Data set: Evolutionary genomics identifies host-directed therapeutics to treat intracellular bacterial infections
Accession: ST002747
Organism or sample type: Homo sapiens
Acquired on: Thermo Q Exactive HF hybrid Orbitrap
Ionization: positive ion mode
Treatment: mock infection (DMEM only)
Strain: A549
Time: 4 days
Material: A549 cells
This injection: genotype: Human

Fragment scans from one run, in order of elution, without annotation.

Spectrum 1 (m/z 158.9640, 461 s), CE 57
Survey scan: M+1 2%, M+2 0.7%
90.977 100

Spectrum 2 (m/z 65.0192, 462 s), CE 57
55.662 100
57.561 89
52.291 87
58.025 85
58.201 85
55.128 84
51.314 81
60.503 80
60.825 79
57.732 77
55.731 75
60.085 73
53.324 73
54.316 69

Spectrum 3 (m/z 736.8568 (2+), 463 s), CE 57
226.951 100
158.964 70
430.913 49
362.925 32
566.890 20
498.900 13
634.876 11
702.860 10
770.854 6
395.018 5
220.545 4
591.384 4
1334.796 4

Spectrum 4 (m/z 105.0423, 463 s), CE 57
83.980 100
87.388 86
93.572 80
93.204 77
63.166 74
67.560 65
75.793 65

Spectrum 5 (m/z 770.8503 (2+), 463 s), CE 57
430.913 100
226.951 92
362.926 90
158.964 90
498.900 18
294.939 11
566.888 9
634.876 7

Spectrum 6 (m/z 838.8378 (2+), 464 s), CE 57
430.914 100
158.964 85
226.951 73
362.926 41
498.901 28
566.888 19
634.875 9
702.865 7
294.938 6
770.851 4

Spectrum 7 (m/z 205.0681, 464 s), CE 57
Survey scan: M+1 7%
205.068 100
149.023 10
188.161 3
83.983 3

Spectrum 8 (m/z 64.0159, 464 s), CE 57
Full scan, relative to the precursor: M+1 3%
60.703 100
51.486 94
54.361 85

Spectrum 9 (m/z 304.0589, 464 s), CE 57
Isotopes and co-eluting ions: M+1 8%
90.977 100
112.440 10
70.256 8
229.550 7
53.025 7

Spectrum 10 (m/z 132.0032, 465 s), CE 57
86.097 100
51.121 29
115.471 27
123.047 25

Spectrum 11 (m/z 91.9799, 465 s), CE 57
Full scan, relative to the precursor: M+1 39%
82.183 100
62.896 96
66.195 90

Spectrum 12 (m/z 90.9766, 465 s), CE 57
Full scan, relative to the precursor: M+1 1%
66.484 100
78.126 92

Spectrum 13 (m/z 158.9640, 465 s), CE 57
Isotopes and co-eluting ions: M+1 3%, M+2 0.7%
90.977 100

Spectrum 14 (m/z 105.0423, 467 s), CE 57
53.271 100
75.523 99
95.461 94
85.249 91
97.556 85

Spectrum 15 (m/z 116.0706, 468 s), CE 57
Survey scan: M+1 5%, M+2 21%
70.065 100
116.071 16

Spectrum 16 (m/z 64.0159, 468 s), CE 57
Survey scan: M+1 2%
60.072 100

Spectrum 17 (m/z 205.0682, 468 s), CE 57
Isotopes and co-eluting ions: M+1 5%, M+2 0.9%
205.068 100
120.081 3
149.023 2
129.129 1
198.981 1

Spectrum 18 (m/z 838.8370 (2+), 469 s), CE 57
430.913 100
158.964 82
226.951 71
362.926 42
498.901 27
566.889 21
634.878 7
770.858 5
294.937 5
702.863 5

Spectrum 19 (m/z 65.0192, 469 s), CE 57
56.535 100

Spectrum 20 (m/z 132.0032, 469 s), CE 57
86.096 100
67.900 17
112.184 17
125.416 16
70.052 16
72.328 15
102.804 15
70.857 14
94.495 13

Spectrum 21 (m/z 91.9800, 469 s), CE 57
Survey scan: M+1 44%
79.738 100
66.844 94
55.348 94

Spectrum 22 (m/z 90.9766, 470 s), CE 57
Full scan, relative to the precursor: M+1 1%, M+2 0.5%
61.170 100
51.654 92

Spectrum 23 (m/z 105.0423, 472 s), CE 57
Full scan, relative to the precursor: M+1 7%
88.048 100
65.937 62
89.603 55

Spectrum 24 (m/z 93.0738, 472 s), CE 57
64.483 100
75.072 95
63.103 88

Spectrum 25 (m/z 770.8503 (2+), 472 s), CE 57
430.913 100
362.926 88
226.951 87
158.964 70
498.902 19
294.938 9
566.887 7
702.861 6

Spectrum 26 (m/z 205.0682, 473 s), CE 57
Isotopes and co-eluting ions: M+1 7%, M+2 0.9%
205.068 100
120.081 2
149.023 1
130.957 1
154.980 1

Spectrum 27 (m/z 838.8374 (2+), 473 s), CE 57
430.914 100
158.964 94
226.951 72
362.926 36
498.901 29
566.889 16
634.872 7
702.863 6

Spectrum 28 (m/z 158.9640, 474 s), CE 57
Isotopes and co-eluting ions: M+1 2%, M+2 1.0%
90.977 100

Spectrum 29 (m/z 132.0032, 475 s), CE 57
86.096 100
57.171 12
50.433 11
99.818 11
89.914 10
51.104 10
92.739 10

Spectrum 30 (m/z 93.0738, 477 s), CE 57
71.168 100
59.094 83

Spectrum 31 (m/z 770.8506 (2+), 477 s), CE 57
430.914 100
362.926 92
158.964 90
226.951 88
498.902 20
294.939 9
566.887 9
702.862 5
634.872 4

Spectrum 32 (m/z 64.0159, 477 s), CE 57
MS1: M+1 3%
64.332 100

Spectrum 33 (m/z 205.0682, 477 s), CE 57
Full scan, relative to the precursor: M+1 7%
205.068 100
149.024 11
157.891 2
176.101 2

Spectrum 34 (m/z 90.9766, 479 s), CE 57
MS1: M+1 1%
50.533 100
65.288 96
53.627 94
84.686 92

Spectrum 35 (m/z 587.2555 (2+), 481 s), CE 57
587.255 100
136.076 12
91.054 11
646.258 5
152.852 5
120.422 5
585.505 5
891.992 5
456.024 4
180.551 4

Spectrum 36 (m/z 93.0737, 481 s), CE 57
76.505 100
59.906 97
64.287 91
73.491 90

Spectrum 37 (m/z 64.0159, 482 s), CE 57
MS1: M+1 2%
51.651 100

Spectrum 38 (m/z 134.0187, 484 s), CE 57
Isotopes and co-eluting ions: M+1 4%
92.059 100
134.019 12
91.058 11
112.009 6
104.912 6

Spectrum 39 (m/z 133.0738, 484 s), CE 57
91.058 100
90.055 55
88.059 5

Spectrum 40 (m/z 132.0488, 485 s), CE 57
90.055 100
87.055 4

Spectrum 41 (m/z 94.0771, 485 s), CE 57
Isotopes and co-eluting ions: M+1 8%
94.077 100
59.713 16
70.351 15

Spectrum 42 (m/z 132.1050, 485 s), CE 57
90.055 100
87.055 5

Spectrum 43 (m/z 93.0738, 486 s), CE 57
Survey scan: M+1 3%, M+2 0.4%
93.074 100
85.271 12
65.302 11

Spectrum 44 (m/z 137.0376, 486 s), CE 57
137.037 100
104.899 8
72.038 8
52.907 7

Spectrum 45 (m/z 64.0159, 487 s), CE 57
61.003 100
51.385 100
57.444 83
60.787 77
60.743 76
53.305 76
55.437 74
60.945 74
57.208 73
59.335 72
51.118 72
59.881 71
58.219 70

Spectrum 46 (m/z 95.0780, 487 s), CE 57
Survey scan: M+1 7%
95.078 100
53.039 85
67.054 77
75.106 75

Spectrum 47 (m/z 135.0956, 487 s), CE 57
93.074 100
135.096 70
62.638 16
73.065 16
74.423 16
50.770 14

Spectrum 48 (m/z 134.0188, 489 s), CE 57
134.019 100
92.059 96
126.880 40
83.983 37

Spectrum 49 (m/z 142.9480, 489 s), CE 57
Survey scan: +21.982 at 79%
104.903 100
51.485 85
74.378 85
87.380 81
60.592 80
134.741 73
72.896 72
62.245 69

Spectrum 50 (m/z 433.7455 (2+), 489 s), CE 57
70.065 100
433.745 47
127.086 24
155.082 9
712.414 9
380.214 7
405.238 7
375.224 7
389.223 6
86.096 6
416.229 4

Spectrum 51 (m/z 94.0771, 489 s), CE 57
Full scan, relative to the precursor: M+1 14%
94.078 100
56.490 54
55.856 49
57.998 48
